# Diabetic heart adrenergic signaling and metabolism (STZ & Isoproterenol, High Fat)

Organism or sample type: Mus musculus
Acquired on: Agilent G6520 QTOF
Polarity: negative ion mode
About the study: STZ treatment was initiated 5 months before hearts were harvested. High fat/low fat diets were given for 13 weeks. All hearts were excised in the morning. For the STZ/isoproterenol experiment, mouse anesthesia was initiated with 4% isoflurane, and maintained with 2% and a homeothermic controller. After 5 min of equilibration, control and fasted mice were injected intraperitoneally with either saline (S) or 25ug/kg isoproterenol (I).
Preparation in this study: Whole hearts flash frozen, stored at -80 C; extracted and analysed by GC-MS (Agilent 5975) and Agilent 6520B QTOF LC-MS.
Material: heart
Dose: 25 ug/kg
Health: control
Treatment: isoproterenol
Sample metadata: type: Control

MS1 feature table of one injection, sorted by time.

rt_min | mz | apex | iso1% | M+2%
15.85 | 487.264 | 2.4e3 | - | -
15.85 | 255.061 | 1.6e3 | - | -
15.85 | 503.252 | 1.1e3 | - | -
15.86 | 145.052 | 8.3e2 | - | -
15.88 | 255.064 | 1.5e3 | - | -
15.90 | 515.264 | 1.0e3 | 51 | 78
15.90 | 236.850 | 9.6e2 | - | -
15.91 | 160.832 | 8.1e2 | - | -
15.95 | 204.902 | 1.7e3 | - | -
15.98 | 146.033 | 8.4e2 | - | -
16.00 | 449.273 | 1.1e3 | - | -
16.03 | 489.258 | 1.5e3 | - | -
16.08 | 501.245 | 8.9e2 | 52 | -
16.14 | 714.139 | 1.5e3 | 49 | -
16.16 | 345.075 | 1.7e3 | - | -
16.21 | 435.264 | 7.9e2 | - | -
16.24 | 161.986 | 7.9e2 | - | -
16.28 | 515.268 | 8.2e2 | - | -
16.29 | 215.022 | 8.0e2 | - | -
16.31 | 249.022 | 1.0e3 | - | -
16.31 | 197.958 | 8.6e2 | - | -
16.31 | 444.222 | 8.1e2 | - | -
16.33 | 78.954 | 1.6e3 | - | -
16.36 | 501.247 | 8.3e2 | - | -
16.38 | 210.921 | 1.3e3 | - | -
16.41 | 308.060 | 8.4e2 | - | -
16.43 | 194.899 | 1.2e3 | - | -
16.43 | 444.220 | 9.4e2 | - | -
16.44 | 247.030 | 2.1e3 | - | -
16.48 | 503.256 | 9.4e2 | - | -
16.48 | 174.945 | 8.0e2 | - | -
16.54 | 282.238 | 8.5e2 | - | -
16.58 | 325.010 | 1.7e3 | - | -
16.61 | 132.927 | 8.9e2 | - | -
16.61 | 248.960 | 8.7e2 | - | -
16.68 | 714.139 | 2.3e3 | 28 | -
16.68 | 280.223 | 1.1e3 | - | -
16.69 | 268.887 | 8.1e2 | - | -
16.69 | 581.344 | 8.0e2 | - | -
16.73 | 214.904 | 9.6e2 | - | -
16.74 | 308.063 | 8.1e2 | - | -
16.81 | 122.961 | 1.6e3 | - | -
16.81 | 214.907 | 8.3e2 | - | -
16.82 | 156.934 | 9.1e2 | - | -
16.84 | 247.028 | 1.9e3 | - | -
16.84 | 194.897 | 1.3e3 | - | -
16.86 | 274.040 | 1.2e3 | - | -
16.87 | 434.279 | 1.0e3 | - | -
16.89 | 116.948 | 1.2e3 | - | -
16.91 | 515.269 | 9.4e2 | - | -
16.96 | 327.008 | 8.8e2 | - | -
16.99 | 274.039 | 1.1e3 | - | -
16.99 | 248.963 | 9.5e2 | - | -
17.02 | 447.257 | 1.0e3 | - | -
17.02 | 280.225 | 8.5e2 | - | -
17.07 | 249.026 | 9.9e2 | - | -
17.07 | 463.265 | 8.3e2 | - | -
17.14 | 256.224 | 9.2e2 | - | -
17.17 | 174.947 | 9.9e2 | - | -
17.22 | 274.043 | 1.1e3 | - | -
17.22 | 463.254 | 9.1e2 | - | -
17.22 | 581.346 | 8.0e2 | - | -
17.24 | 116.949 | 1.4e3 | - | -
17.24 | 132.927 | 1.0e3 | - | -
17.26 | 247.030 | 1.6e3 | - | -
17.27 | 280.224 | 1.3e3 | - | -
17.27 | 256.222 | 7.9e2 | - | -
17.31 | 463.258 | 8.4e2 | - | -
17.32 | 489.260 | 1.5e3 | - | -
17.34 | 156.933 | 9.9e2 | - | -
17.36 | 194.897 | 1.5e3 | - | -
17.36 | 282.239 | 8.1e2 | - | -
17.44 | 201.014 | 1.1e3 | - | -
17.45 | 503.258 | 8.7e2 | - | -
17.50 | 449.272 | 1.2e3 | - | -
17.62 | 463.254 | 9.0e2 | - | -
17.62 | 390.239 | 8.4e2 | - | -
17.62 | 462.251 | 8.4e2 | - | -
17.67 | 488.263 | 9.1e2 | - | -
17.69 | 461.256 | 1.7e3 | - | -
17.69 | 174.944 | 1.1e3 | - | -
17.70 | 159.006 | 8.4e2 | - | -
17.72 | 336.884 | 1.1e3 | - | -
17.75 | 194.900 | 1.6e3 | - | -
17.75 | 959.940 | 9.7e2 | - | -
17.80 | 156.937 | 9.2e2 | - | -
17.85 | 196.895 | 1.2e3 | - | -
17.87 | 603.939 | 1.4e3 | - | -
17.89 | 287.899 | 1.3e3 | - | -
17.90 | 116.947 | 1.5e3 | - | -
17.94 | 408.267 | 8.4e2 | - | -
17.94 | 274.039 | 7.9e2 | - | -
17.95 | 155.939 | 8.8e2 | - | -
17.95 | 488.261 | 8.0e2 | - | -
17.97 | 325.010 | 1.6e3 | - | -
17.97 | 156.935 | 1.2e3 | - | -
17.97 | 203.056 | 9.6e2 | - | -
17.99 | 489.259 | 1.3e3 | - | -
18.02 | 938.969 | 9.6e2 | - | -
18.02 | 581.346 | 8.7e2 | - | -
18.05 | 217.073 | 1.6e3 | - | -
18.05 | 174.946 | 1.5e3 | - | -
18.07 | 210.920 | 2.5e3 | - | -
18.07 | 463.257 | 8.9e2 | - | -
18.10 | 239.023 | 9.5e2 | - | -
18.10 | 503.257 | 9.1e2 | - | -
18.12 | 134.890 | 8.5e2 | - | -
18.13 | 449.272 | 1.1e3 | - | -
18.20 | 231.086 | 1.3e3 | - | -
18.20 | 463.020 | 8.5e2 | - | -
18.22 | 461.254 | 1.8e3 | - | -
18.22 | 116.951 | 1.3e3 | - | -
18.23 | 463.252 | 9.7e2 | - | -
18.23 | 345.077 | 9.1e2 | - | -
18.23 | 272.872 | 7.9e2 | - | -
18.25 | 447.046 | 1.5e3 | - | -
18.25 | 173.948 | 1.3e3 | - | -
18.27 | 229.072 | 1.9e3 | - | -
18.27 | 447.256 | 9.7e2 | - | -
18.28 | 253.038 | 2.7e3 | - | -
18.28 | 194.898 | 1.5e3 | - | -
18.30 | 268.888 | 1.2e3 | - | -
18.35 | 310.888 | 1.8e3 | - | -
18.35 | 196.894 | 1.6e3 | - | -
18.37 | 390.236 | 8.2e2 | - | -
18.42 | 340.043 | 9.6e2 | - | -
18.42 | 447.253 | 9.2e2 | - | -
18.42 | 391.132 | 8.4e2 | - | -
18.43 | 233.913 | 3.8e3 | - | -
18.43 | 234.911 | 3.3e3 | - | -
18.45 | 357.089 | 1.0e3 | - | -
18.45 | 177.026 | 9.2e2 | - | -
18.47 | 433.279 | 3.2e3 | - | -
18.47 | 292.879 | 2.9e3 | - | -
18.47 | 136.929 | 2.4e3 | - | -
18.48 | 364.874 | 1.6e3 | - | -
18.48 | 275.208 | 9.0e2 | - | -
18.50 | 134.885 | 9.2e2 | - | -
18.52 | 214.904 | 1.8e3 | - | -
18.53 | 407.264 | 2.7e3 | - | -
18.53 | 209.924 | 8.5e2 | - | -
18.55 | 280.223 | 1.0e3 | - | -
18.57 | 377.121 | 1.1e3 | - | -
18.57 | 434.279 | 1.0e3 | - | -
18.58 | 288.897 | 3.8e3 | 19 | -
18.60 | 309.088 | 1.4e3 | - | -
18.60 | 155.938 | 1.0e3 | - | -
18.62 | 503.257 | 9.2e2 | - | -
18.63 | 231.059 | 1.6e3 | - | -
18.65 | 112.046 | 8.0e2 | - | -
18.67 | 188.046 | 3.9e3 | - | -
18.67 | 59.010 | 1.2e3 | - | -
18.67 | 205.061 | 1.2e3 | - | -
18.67 | 390.241 | 8.3e2 | - | -
18.68 | 114.997 | 3.9e3 | - | -
18.68 | 71.009 | 3.3e3 | - | -
18.68 | 133.005 | 1.1e3 | - | -
18.68 | 189.050 | 1.1e3 | - | -
18.70 | 219.064 | 8.6e2 | - | -
18.70 | 274.868 | 8.0e2 | 69 | -
18.71 | 218.056 | 3.2e3 | - | -
18.73 | 194.901 | 1.4e3 | - | -
18.73 | 322.032 | 9.8e2 | - | -
18.76 | 114.013 | 2.1e3 | - | -
18.76 | 88.035 | 1.6e3 | - | -
18.76 | 447.257 | 1.1e3 | - | -
18.78 | 112.040 | 1.5e3 | - | -
18.78 | 156.020 | 1.2e3 | - | -
18.80 | 233.059 | 1.0e3 | - | -
18.81 | 629.106 | 2.3e3 | - | -
18.83 | 161.036 | 2.2e3 | - | -
18.83 | 644.007 | 1.9e3 | 24 | -
18.83 | 200.046 | 9.3e2 | - | -
18.85 | 628.033 | 4.1e3 | - | -
18.85 | 194.897 | 1.3e3 | - | -
18.88 | 145.043 | 1.9e3 | - | -
18.88 | 126.048 | 1.8e3 | - | -
18.88 | 413.097 | 1.3e3 | - | -
18.88 | 177.029 | 1.1e3 | - | -
18.88 | 112.044 | 1.0e3 | - | -
18.88 | 959.943 | 8.6e2 | - | -
18.88 | 256.223 | 8.5e2 | - | -
18.90 | 250.991 | 2.2e3 | - | -
18.90 | 328.967 | 2.0e3 | - | -
18.90 | 536.048 | 1.5e3 | - | -
18.91 | 103.033 | 1.9e3 | - | -
18.93 | 413.101 | 1.2e3 | - | -
18.95 | 173.071 | 2.2e3 | - | -
18.96 | 288.029 | 1.3e3 | - | -
18.96 | 449.273 | 1.2e3 | - | -
18.98 | 117.010 | 2.8e3 | - | -
18.98 | 300.036 | 2.0e3 | - | -
18.98 | 136.021 | 1.4e3 | - | -
19.00 | 315.953 | 1.7e3 | - | -
19.00 | 238.979 | 1.4e3 | - | -
19.00 | 72.989 | 1.1e3 | - | -
19.01 | 349.008 | 4.0e3 | - | -
19.01 | 565.026 | 3.6e3 | 21 | -
19.01 | 313.957 | 2.2e3 | - | -
19.01 | 386.954 | 1.8e3 | - | -
